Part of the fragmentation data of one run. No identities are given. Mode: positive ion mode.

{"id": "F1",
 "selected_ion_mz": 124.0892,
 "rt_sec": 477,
 "peakList": [[123.075, 6], [123.091, 6], [124.040, 21], [124.088, 100], [124.115, 8]]}

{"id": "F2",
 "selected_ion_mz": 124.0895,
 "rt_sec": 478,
 "peakList": [[123.093, 12], [124.065, 6], [124.086, 100]]}

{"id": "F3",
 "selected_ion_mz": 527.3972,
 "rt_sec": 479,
 "peakList": [[189.164, 1], [192.183, 1], [209.134, 2], [217.115, 2], [241.154, 2], [489.316, 1], [509.466, 1], [525.380, 8], [525.435, 1], [527.391, 100]]}

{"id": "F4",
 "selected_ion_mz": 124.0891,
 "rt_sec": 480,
 "peakList": [[88.993, 7], [124.088, 100]]}

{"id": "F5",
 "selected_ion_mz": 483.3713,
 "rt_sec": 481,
 "peakList": [[162.937, 2], [173.099, 2], [192.915, 2], [324.289, 2], [424.183, 2], [463.351, 2], [465.791, 2], [480.825, 2], [481.271, 2], [483.365, 100]]}

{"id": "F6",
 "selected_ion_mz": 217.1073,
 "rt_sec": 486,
 "peakList": [[177.123, 9], [200.922, 19], [217.108, 100]]}

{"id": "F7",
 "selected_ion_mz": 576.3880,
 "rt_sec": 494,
 "peakList": [[91.066, 2], [111.121, 3], [127.143, 2], [133.090, 3], [491.209, 3], [565.397, 5], [573.415, 3], [574.341, 2], [574.425, 4], [576.385, 100]]}

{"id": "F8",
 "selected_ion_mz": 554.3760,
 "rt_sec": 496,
 "peakList": [[133.088, 4], [177.114, 5], [232.132, 2], [311.291, 2], [513.369, 2], [533.208, 2], [543.871, 3], [551.388, 4], [551.881, 5], [554.371, 100]]}

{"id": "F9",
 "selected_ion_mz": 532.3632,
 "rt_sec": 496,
 "peakList": [[89.052, 73], [89.062, 87], [111.122, 56], [133.084, 100], [222.136, 56], [276.937, 49], [393.215, 61], [434.792, 50], [456.301, 52], [481.247, 54]]}

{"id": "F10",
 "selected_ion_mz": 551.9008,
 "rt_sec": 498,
 "peakList": [[177.111, 69], [283.178, 67], [342.836, 88], [380.787, 65], [384.745, 63], [528.001, 100], [530.496, 69], [537.009, 79], [543.400, 65], [543.880, 100]]}

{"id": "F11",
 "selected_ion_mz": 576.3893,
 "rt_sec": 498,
 "peakList": [[98.107, 26], [133.089, 37], [168.109, 25], [321.209, 23], [421.356, 22], [510.353, 25], [565.467, 23], [573.390, 23], [574.416, 24], [576.389, 100]]}

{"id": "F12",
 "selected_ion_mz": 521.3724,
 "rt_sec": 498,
 "peakList": [[89.061, 87], [133.084, 84], [155.141, 86], [178.120, 73], [213.078, 100], [249.070, 76], [271.111, 90], [327.200, 76], [419.211, 78], [519.369, 90]]}

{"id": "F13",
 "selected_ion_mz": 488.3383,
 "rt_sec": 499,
 "peakList": [[179.177, 5], [213.776, 5], [233.110, 9], [298.199, 8], [309.225, 6], [336.257, 5], [443.298, 5], [469.864, 5], [478.354, 6], [488.333, 100]]}

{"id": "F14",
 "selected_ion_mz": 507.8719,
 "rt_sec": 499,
 "peakList": [[177.109, 52], [254.296, 60], [331.200, 88], [336.261, 100], [373.212, 60], [376.216, 50], [385.758, 55], [409.202, 52], [452.794, 50], [499.354, 74]]}

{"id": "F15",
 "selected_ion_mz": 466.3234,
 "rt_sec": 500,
 "peakList": [[193.114, 5], [199.094, 20], [339.290, 16], [397.879, 13], [422.792, 10], [463.805, 28], [466.324, 100]]}

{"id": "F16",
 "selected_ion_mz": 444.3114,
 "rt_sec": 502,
 "peakList": [[162.913, 89], [177.089, 90], [265.171, 73], [300.890, 100], [306.154, 67], [377.828, 85], [402.783, 74], [428.807, 76], [441.308, 54], [441.787, 65]]}

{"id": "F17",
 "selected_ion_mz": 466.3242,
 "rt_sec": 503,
 "peakList": [[347.224, 38], [362.816, 26], [385.775, 13], [400.803, 38], [401.823, 21], [422.797, 16], [424.049, 20], [448.973, 22], [464.809, 25], [466.319, 100]]}

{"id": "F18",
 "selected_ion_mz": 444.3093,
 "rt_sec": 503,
 "peakList": [[199.097, 39], [223.910, 26], [284.804, 32], [333.191, 35], [333.274, 28], [352.840, 17], [425.299, 27], [442.295, 33], [442.734, 26], [444.304, 100]]}

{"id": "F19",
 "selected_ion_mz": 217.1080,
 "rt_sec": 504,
 "peakList": [[90.981, 12], [143.012, 11], [174.976, 14], [200.935, 17], [217.105, 100]]}

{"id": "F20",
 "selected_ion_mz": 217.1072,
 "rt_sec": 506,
 "peakList": [[148.113, 16], [175.109, 17], [183.947, 12], [200.927, 9], [212.115, 6], [217.109, 100]]}

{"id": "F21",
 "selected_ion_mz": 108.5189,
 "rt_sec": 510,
 "peakList": [[108.081, 100]]}

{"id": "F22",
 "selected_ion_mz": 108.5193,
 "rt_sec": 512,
 "peakList": [[102.602, 100]]}

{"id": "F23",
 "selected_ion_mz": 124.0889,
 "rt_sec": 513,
 "peakList": [[82.064, 2], [124.087, 100]]}

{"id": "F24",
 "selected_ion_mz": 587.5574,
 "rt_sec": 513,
 "peakList": [[162.918, 85], [228.234, 57], [287.167, 100], [339.188, 72], [342.783, 61], [411.373, 83], [413.372, 67], [504.675, 83], [578.703, 62], [586.056, 81]]}

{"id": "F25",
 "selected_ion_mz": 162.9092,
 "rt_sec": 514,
 "peakList": [[135.966, 44], [144.996, 37], [162.908, 100]]}

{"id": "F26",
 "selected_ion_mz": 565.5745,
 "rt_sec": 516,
 "peakList": [[263.173, 11], [281.301, 11], [282.281, 42], [299.309, 28], [309.330, 15], [310.313, 100], [311.326, 23], [327.356, 10], [563.143, 12], [563.457, 14]]}

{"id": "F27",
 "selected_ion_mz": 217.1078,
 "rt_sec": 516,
 "peakList": [[90.974, 15], [175.122, 7], [176.113, 12], [217.105, 100]]}

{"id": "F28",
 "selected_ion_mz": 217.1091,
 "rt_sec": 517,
 "peakList": [[80.950, 99], [90.980, 60], [200.930, 100]]}

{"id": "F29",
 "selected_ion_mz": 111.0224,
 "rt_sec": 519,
 "peakList": [[88.026, 73], [106.035, 100]]}

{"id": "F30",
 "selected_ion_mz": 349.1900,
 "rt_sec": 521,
 "peakList": [[198.888, 8], [201.792, 2], [305.109, 5], [313.223, 9], [349.185, 100]]}

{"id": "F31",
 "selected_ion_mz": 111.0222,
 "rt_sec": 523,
 "peakList": [[99.515, 68], [100.512, 62], [108.514, 100], [109.513, 66]]}

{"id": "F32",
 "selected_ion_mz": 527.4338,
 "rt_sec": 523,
 "peakList": [[184.890, 11], [208.911, 2], [219.936, 3], [324.942, 5], [342.833, 4], [344.771, 3], [359.813, 2], [462.933, 3], [524.502, 3], [527.426, 100]]}

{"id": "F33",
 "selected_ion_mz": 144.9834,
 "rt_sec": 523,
 "peakList": [[103.955, 100], [121.966, 69], [122.967, 6], [131.970, 28], [144.980, 63]]}

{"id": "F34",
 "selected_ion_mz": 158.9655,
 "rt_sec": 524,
 "peakList": [[90.978, 100], [158.964, 14]]}

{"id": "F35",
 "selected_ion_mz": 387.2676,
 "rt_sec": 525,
 "peakList": [[101.062, 16], [133.083, 19], [247.132, 19], [276.875, 11], [305.855, 16], [326.156, 16], [341.194, 17], [385.252, 11], [385.298, 11], [387.264, 100]]}

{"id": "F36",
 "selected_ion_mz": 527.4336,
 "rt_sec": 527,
 "peakList": [[190.901, 8], [208.913, 18], [208.956, 9], [231.052, 11], [275.267, 12], [302.896, 8], [312.817, 8], [442.821, 13], [525.421, 14], [527.426, 100]]}

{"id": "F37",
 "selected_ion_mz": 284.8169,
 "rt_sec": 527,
 "peakList": [[111.068, 87], [192.879, 100], [212.880, 79], [240.917, 57], [252.907, 44], [265.900, 64], [266.127, 41], [269.014, 82], [279.899, 73], [284.816, 59]]}

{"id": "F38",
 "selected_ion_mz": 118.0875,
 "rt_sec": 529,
 "peakList": [[118.085, 100], [118.191, 4], [118.269, 10]]}

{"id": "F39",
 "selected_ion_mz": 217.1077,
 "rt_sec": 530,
 "peakList": [[90.981, 9], [117.070, 8], [200.924, 6], [203.025, 1], [217.106, 100]]}

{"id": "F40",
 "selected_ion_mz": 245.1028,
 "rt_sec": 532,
 "peakList": [[244.131, 17], [245.098, 100], [245.231, 26]]}

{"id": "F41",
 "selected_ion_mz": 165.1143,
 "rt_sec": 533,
 "peakList": [[124.087, 100], [126.046, 22], [149.071, 61]]}

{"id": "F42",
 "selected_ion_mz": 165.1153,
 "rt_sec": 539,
 "peakList": [[116.999, 8], [123.080, 15], [124.090, 48], [165.116, 100]]}

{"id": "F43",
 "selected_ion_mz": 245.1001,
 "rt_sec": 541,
 "peakList": [[76.038, 29], [107.972, 20], [124.088, 18], [180.973, 22], [184.904, 14], [210.085, 20], [243.084, 8], [245.100, 100]]}

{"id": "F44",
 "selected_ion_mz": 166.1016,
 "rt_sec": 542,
 "peakList": [[124.091, 100], [125.095, 89], [126.103, 80]]}

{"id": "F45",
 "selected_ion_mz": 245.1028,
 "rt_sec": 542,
 "peakList": [[107.971, 16], [232.925, 4], [245.100, 100]]}

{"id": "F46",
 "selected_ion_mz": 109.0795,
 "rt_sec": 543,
 "peakList": [[108.519, 17], [109.075, 100]]}

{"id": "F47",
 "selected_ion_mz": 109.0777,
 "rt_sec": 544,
 "peakList": [[106.014, 100]]}

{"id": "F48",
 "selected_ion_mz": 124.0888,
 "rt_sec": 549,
 "peakList": [[83.061, 2], [124.088, 100]]}

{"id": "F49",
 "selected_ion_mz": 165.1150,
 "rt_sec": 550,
 "peakList": [[80.950, 22], [83.062, 38], [124.092, 61], [165.113, 100]]}

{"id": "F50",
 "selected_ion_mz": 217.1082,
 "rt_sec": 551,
 "peakList": [[80.951, 9], [155.197, 9], [217.105, 100]]}

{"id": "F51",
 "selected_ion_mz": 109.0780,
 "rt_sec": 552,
 "peakList": [[99.552, 24], [109.076, 100]]}

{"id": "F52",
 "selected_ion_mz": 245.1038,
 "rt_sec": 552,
 "peakList": [[99.066, 31], [124.087, 31], [201.074, 15], [205.085, 37], [245.105, 100]]}

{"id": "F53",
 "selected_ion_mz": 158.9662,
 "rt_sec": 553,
 "peakList": [[90.978, 100]]}

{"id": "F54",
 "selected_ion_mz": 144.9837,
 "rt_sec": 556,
 "peakList": [[121.966, 100], [122.970, 14], [131.963, 7], [144.981, 67]]}

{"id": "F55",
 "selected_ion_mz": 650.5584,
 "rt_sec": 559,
 "peakList": [[137.134, 9], [184.890, 9], [334.270, 11], [335.272, 9], [345.207, 9], [386.342, 9], [402.342, 10], [492.342, 9], [648.559, 9], [650.554, 100]]}

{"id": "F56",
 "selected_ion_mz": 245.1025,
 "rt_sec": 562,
 "peakList": [[124.084, 19], [163.104, 5], [203.140, 19], [204.058, 24], [243.136, 28], [245.102, 100]]}

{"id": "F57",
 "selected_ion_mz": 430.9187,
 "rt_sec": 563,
 "peakList": [[90.977, 32], [226.951, 39], [294.938, 66], [300.885, 27], [322.874, 29], [378.866, 24], [382.843, 28], [428.201, 30], [429.239, 100], [429.315, 41]]}

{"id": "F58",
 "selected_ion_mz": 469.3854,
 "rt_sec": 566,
 "peakList": [[306.895, 100], [307.777, 59], [333.011, 64], [334.962, 73], [338.884, 95], [385.872, 71], [420.786, 53], [420.890, 53], [422.786, 84], [450.824, 72]]}

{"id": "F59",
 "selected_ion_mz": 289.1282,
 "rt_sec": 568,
 "peakList": [[242.956, 19], [244.094, 87], [244.849, 74], [262.858, 76], [287.146, 100]]}

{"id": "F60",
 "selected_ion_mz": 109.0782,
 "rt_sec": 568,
 "peakList": [[108.107, 13], [109.076, 100]]}

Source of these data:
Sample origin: Homo sapiens
Mass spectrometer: maXis
Clinical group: healthy
Extract: ethanol-water 1:1
Method: C18 reverse phase, ESI positive, maXis
Material: facial skin swab
Title: Shiseido skin samples
Repository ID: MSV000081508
